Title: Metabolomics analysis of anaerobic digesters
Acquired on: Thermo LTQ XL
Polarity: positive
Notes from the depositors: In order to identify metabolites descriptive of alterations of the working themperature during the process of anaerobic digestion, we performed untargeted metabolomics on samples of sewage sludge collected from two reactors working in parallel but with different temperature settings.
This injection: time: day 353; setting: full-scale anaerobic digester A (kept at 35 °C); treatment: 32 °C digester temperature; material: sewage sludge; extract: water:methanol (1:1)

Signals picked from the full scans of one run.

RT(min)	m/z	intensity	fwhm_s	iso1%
13.22	104.107	2.6e4	36	-
13.22	168.122	1.2e4	13	-
13.24	123.091	3.4e5	12	-
13.24	165.109	2.4e5	20	-
13.25	217.049	8.1e3	17	-
13.27	308.101	1.4e4	9	-
13.28	406.072	8.6e3	7	-
13.30	101.071	4.6e4	25	-
13.30	286.098	1.2e4	4	-
13.30	60.057	9.1e3	11	-
13.31	118.086	3.2e4	15	-
13.31	286.108	2.6e4	9	-
13.31	458.636	1.2e4	10	-
13.31	286.126	1.1e4	20	-
13.31	305.157	9.2e3	10	-
13.32	326.067	3.9e4	12	-
13.32	288.117	1.6e4	12	-
13.32	375.250	7.6e3	4	-
13.34	112.895	2.0e4	42	-
13.34	324.062	1.6e4	9	-
13.34	98.975	1.2e4	13	-
13.34	370.295	9.9e3	12	-
13.35	320.094	1.2e4	19	-
13.37	77.071	1.5e4	29	-
13.37	286.129	1.0e4	7	-
13.38	165.109	2.9e5	9	-
13.38	146.099	1.2e4	24	-
13.40	101.071	3.5e4	14	-
13.41	261.130	8.2e3	8	-
13.43	214.084	9.3e3	8	-
13.44	286.105	2.5e4	15	-
13.46	284.084	9.7e3	19	-
13.47	180.978	3.2e5	6	-
13.47	164.106	9.2e4	13	-
13.47	338.967	8.5e4	54	-
13.47	222.005	7.7e4	59	10
13.47	164.079	1.6e4	11	-
13.47	420.971	1.1e4	40	-
13.47	243.287	9.1e3	17	-
13.49	158.012	1.7e5	9	-
13.49	131.117	7.8e4	17	-
13.49	158.983	9.3e3	34	-
13.49	200.032	9.1e3	9	-
13.49	200.105	7.7e3	8	-
13.50	165.109	2.8e5	8	-
13.50	183.047	4.7e4	8	-
13.50	326.068	2.8e4	44	-
13.50	98.975	2.5e4	18	-
13.50	200.017	2.3e4	17	-
13.50	305.087	1.3e4	33	-
13.50	436.944	1.3e4	20	-
13.50	166.116	8.6e3	12	-
13.50	83.060	8.3e3	12	-
13.50	197.960	7.8e3	10	-
13.52	278.955	7.9e4	26	-
13.52	268.097	3.0e4	37	-
13.52	122.964	1.4e4	7	-
13.52	360.958	1.2e4	18	-
13.52	496.956	1.1e4	17	-
13.52	143.994	9.0e3	5	-
13.52	102.033	8.7e3	5	-
13.53	200.018	3.9e4	14	-
13.53	182.031	2.7e4	20	-
13.53	240.015	2.1e4	29	-
13.53	200.042	1.4e4	23	-
13.53	256.952	1.1e4	12	-
13.55	286.107	2.8e4	13	-
13.55	200.028	2.8e4	9	-
13.55	64.015	2.5e4	8	-
13.55	166.114	2.2e4	10	-
13.55	139.990	1.1e4	18	-
13.56	200.013	1.0e4	11	-
13.56	61.047	8.0e3	9	-
13.58	242.087	2.1e4	50	-
13.58	150.094	1.7e4	47	-
13.58	158.985	1.7e4	6	-
13.58	124.094	1.7e4	21	-
13.58	458.347	1.5e4	28	-
13.58	420.280	1.4e4	47	-
13.58	81.520	1.3e4	10	-
13.58	98.919	1.2e4	7	-
13.58	200.009	9.2e3	10	-
13.58	269.100	8.9e3	20	-
13.59	165.109	3.1e5	9	-
13.59	104.107	2.1e4	19	-
13.59	192.544	1.2e4	11	-
13.59	139.991	8.7e3	4	-
13.59	572.941	8.1e3	12	-
13.61	158.012	1.6e5	13	-
13.61	240.999	1.0e5	105	-
13.61	384.082	3.6e4	29	-
13.62	165.107	2.5e4	9	-
13.62	164.140	1.7e4	16	-
13.62	256.939	1.2e4	9	-
13.62	183.061	1.1e4	26	-
13.62	139.987	8.3e3	15	-
13.62	206.059	8.3e3	5	-
13.64	286.123	1.6e4	7	-
13.64	164.096	1.3e4	18	-
13.64	262.041	1.1e4	8	-
